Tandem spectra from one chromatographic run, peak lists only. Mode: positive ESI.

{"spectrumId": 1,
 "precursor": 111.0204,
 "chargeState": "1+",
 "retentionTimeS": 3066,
 "productMz": [78.999, 88.005, 97.010, 106.015, 111.021],
 "intensity": [30, 445, 999, 196, 52]}

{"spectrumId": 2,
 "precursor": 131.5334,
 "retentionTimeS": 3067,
 "productMz": [62.930, 86.097, 88.005, 92.012, 97.010, 106.015, 109.849, 115.964, 120.034, 121.966],
 "intensity": [541, 125, 485, 93, 999, 184, 41, 166, 40, 625]}

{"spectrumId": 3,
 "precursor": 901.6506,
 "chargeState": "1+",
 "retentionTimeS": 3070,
 "productMz": [92.009, 92.015, 104.110, 441.297, 450.396, 455.313, 469.329, 483.343, 599.809, 659.088],
 "intensity": [65, 89, 42, 245, 55, 999, 907, 303, 56, 49]}

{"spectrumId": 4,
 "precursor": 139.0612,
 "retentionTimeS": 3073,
 "productMz": [57.936, 69.045, 113.839, 115.964, 116.972, 121.040, 139.061],
 "intensity": [279, 345, 40, 332, 999, 61, 430]}

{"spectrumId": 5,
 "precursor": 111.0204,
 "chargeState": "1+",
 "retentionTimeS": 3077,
 "productMz": [78.995, 88.005, 97.010, 106.015, 111.021],
 "intensity": [42, 492, 999, 223, 80]}

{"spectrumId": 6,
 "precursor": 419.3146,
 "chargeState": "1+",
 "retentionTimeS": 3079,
 "productMz": [57.071, 71.086, 85.102, 127.148, 149.023, 167.034],
 "intensity": [520, 862, 424, 36, 999, 39]}

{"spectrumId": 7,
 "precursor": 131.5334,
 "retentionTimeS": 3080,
 "productMz": [62.930, 86.097, 88.005, 92.008, 92.014, 97.010, 106.015, 114.886, 115.964, 121.966],
 "intensity": [490, 157, 407, 109, 78, 999, 154, 49, 172, 617]}

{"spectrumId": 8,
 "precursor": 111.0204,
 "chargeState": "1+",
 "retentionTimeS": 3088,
 "productMz": [78.995, 88.005, 97.010, 106.015, 111.021],
 "intensity": [32, 415, 999, 202, 74]}

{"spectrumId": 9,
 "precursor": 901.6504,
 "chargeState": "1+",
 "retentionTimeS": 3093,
 "productMz": [315.156, 329.172, 441.296, 455.312, 469.328, 483.343],
 "intensity": [47, 47, 64, 999, 969, 100]}

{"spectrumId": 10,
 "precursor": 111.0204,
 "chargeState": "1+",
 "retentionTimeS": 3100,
 "productMz": [78.995, 79.000, 88.005, 92.012, 97.010, 106.015, 111.021],
 "intensity": [30, 35, 398, 57, 999, 259, 57]}

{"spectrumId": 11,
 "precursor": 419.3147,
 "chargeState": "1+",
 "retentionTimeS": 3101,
 "productMz": [57.071, 71.086, 85.102, 149.023],
 "intensity": [490, 782, 368, 999]}

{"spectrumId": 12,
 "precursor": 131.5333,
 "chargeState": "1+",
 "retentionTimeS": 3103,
 "productMz": [62.930, 79.000, 86.097, 88.005, 92.013, 97.010, 106.015, 115.964, 116.972, 121.966],
 "intensity": [397, 59, 151, 377, 66, 999, 178, 147, 60, 425]}

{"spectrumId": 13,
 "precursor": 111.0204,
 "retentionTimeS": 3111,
 "productMz": [78.995, 78.999, 88.005, 97.010, 106.015, 111.021],
 "intensity": [31, 33, 473, 999, 226, 59]}

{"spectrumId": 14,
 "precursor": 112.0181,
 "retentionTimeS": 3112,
 "productMz": [89.002, 97.010, 98.008, 107.013],
 "intensity": [319, 58, 999, 208]}

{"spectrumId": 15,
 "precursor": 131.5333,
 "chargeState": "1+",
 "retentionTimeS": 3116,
 "productMz": [62.930, 78.999, 86.097, 88.005, 97.010, 103.956, 106.015, 106.969, 115.964, 121.966],
 "intensity": [592, 55, 183, 410, 999, 55, 187, 51, 132, 642]}

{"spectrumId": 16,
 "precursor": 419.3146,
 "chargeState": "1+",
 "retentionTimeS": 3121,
 "productMz": [57.071, 71.086, 85.102, 92.013, 127.148, 149.023],
 "intensity": [447, 638, 333, 43, 39, 999]}

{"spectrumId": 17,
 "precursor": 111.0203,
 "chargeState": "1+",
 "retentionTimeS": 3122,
 "productMz": [88.005, 97.010, 106.015, 111.021],
 "intensity": [361, 999, 180, 59]}

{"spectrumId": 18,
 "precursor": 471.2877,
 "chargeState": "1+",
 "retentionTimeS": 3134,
 "productMz": [62.969, 86.913, 138.142, 349.687, 471.282],
 "intensity": [209, 188, 206, 215, 999]}

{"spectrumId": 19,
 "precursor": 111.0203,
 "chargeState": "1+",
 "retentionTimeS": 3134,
 "productMz": [79.000, 88.005, 97.010, 106.015, 111.021],
 "intensity": [32, 470, 999, 220, 59]}

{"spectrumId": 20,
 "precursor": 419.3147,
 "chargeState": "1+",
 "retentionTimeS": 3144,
 "productMz": [57.071, 71.086, 85.102, 149.023],
 "intensity": [421, 603, 316, 999]}

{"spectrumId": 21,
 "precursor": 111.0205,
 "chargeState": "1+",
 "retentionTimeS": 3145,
 "productMz": [78.995, 88.005, 97.010, 106.015, 111.021],
 "intensity": [32, 405, 999, 217, 62]}

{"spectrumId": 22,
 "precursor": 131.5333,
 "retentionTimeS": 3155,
 "productMz": [62.930, 86.097, 88.005, 97.010, 106.015, 115.964, 121.966],
 "intensity": [620, 124, 348, 999, 222, 170, 734]}

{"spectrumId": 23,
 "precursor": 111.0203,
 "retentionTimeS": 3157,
 "productMz": [88.005, 97.010, 106.015, 111.021],
 "intensity": [435, 999, 190, 46]}

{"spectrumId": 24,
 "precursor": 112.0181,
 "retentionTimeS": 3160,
 "productMz": [59.931, 80.021, 89.002, 89.049, 92.009, 92.014, 98.008, 107.013],
 "intensity": [38, 42, 367, 38, 63, 63, 999, 239]}

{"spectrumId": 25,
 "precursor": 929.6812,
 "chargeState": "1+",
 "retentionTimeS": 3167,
 "productMz": [181.003, 392.391, 469.328, 483.345, 497.359, 519.547, 562.592, 674.932, 848.637],
 "intensity": [57, 73, 993, 999, 110, 65, 67, 80, 80]}

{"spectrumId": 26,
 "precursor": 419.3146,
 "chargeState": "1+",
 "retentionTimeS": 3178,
 "productMz": [57.071, 71.086, 85.102, 149.023],
 "intensity": [361, 628, 290, 999]}

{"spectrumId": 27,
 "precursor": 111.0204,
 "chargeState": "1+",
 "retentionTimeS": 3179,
 "productMz": [78.995, 79.000, 88.005, 97.010, 106.015, 111.021],
 "intensity": [34, 38, 483, 999, 239, 63]}

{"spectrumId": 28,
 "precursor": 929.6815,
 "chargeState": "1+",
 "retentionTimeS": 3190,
 "productMz": [156.036, 250.185, 292.129, 469.328, 483.344, 585.665, 682.015, 872.174],
 "intensity": [58, 60, 61, 916, 999, 74, 102, 82]}

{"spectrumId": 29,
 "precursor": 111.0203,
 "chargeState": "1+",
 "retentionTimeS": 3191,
 "productMz": [78.995, 79.000, 88.005, 97.010, 106.015, 111.021],
 "intensity": [41, 37, 429, 999, 225, 59]}

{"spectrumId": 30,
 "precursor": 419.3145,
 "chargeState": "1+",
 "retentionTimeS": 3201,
 "productMz": [57.071, 71.086, 79.102, 85.102, 92.011, 99.111, 144.133, 149.023, 167.033, 180.042],
 "intensity": [510, 741, 45, 426, 125, 41, 45, 999, 45, 48]}

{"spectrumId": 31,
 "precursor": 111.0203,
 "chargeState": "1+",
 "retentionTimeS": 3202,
 "productMz": [57.936, 78.995, 88.005, 97.010, 106.015, 111.021],
 "intensity": [32, 30, 419, 999, 242, 52]}

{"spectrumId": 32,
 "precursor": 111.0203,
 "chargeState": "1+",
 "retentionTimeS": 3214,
 "productMz": [88.005, 97.010, 106.015, 111.021],
 "intensity": [441, 999, 201, 49]}

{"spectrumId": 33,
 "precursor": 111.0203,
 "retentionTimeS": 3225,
 "productMz": [78.995, 88.005, 92.009, 92.014, 97.010, 106.015, 111.021],
 "intensity": [47, 363, 38, 41, 999, 191, 70]}

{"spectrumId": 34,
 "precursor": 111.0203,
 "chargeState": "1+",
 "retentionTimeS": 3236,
 "productMz": [88.005, 97.010, 106.015, 111.021],
 "intensity": [452, 999, 197, 49]}

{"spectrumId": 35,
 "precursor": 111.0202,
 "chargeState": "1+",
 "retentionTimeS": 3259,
 "productMz": [78.995, 88.005, 92.010, 97.010, 106.015, 111.021],
 "intensity": [36, 429, 50, 999, 241, 54]}

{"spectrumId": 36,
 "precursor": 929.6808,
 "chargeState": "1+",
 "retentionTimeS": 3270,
 "productMz": [92.009, 92.014, 140.114, 469.328, 483.343, 681.999, 725.495],
 "intensity": [120, 80, 63, 951, 999, 82, 91]}

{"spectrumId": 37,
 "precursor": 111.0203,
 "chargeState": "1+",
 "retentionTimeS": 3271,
 "productMz": [88.005, 92.011, 97.010, 106.015, 111.021],
 "intensity": [368, 35, 999, 199, 65]}

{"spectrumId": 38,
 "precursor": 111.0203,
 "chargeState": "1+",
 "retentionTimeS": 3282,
 "productMz": [78.996, 88.005, 97.010, 106.015, 111.021],
 "intensity": [31, 483, 999, 189, 62]}

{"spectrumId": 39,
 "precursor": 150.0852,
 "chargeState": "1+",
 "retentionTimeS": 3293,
 "productMz": [67.030, 68.027, 68.033, 150.083],
 "intensity": [999, 153, 644, 30]}

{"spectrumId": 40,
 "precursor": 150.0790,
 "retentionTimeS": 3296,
 "productMz": [67.030, 68.027, 68.033],
 "intensity": [999, 172, 629]}

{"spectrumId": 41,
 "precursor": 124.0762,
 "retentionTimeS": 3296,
 "productMz": [82.053, 83.050, 83.057],
 "intensity": [567, 168, 999]}

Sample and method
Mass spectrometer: Q Exactive
Study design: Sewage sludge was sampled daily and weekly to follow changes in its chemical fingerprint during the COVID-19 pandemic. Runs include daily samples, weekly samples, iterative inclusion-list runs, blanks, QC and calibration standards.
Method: iterative inclusion list acquisition
Material: sewage sludge
Dataset: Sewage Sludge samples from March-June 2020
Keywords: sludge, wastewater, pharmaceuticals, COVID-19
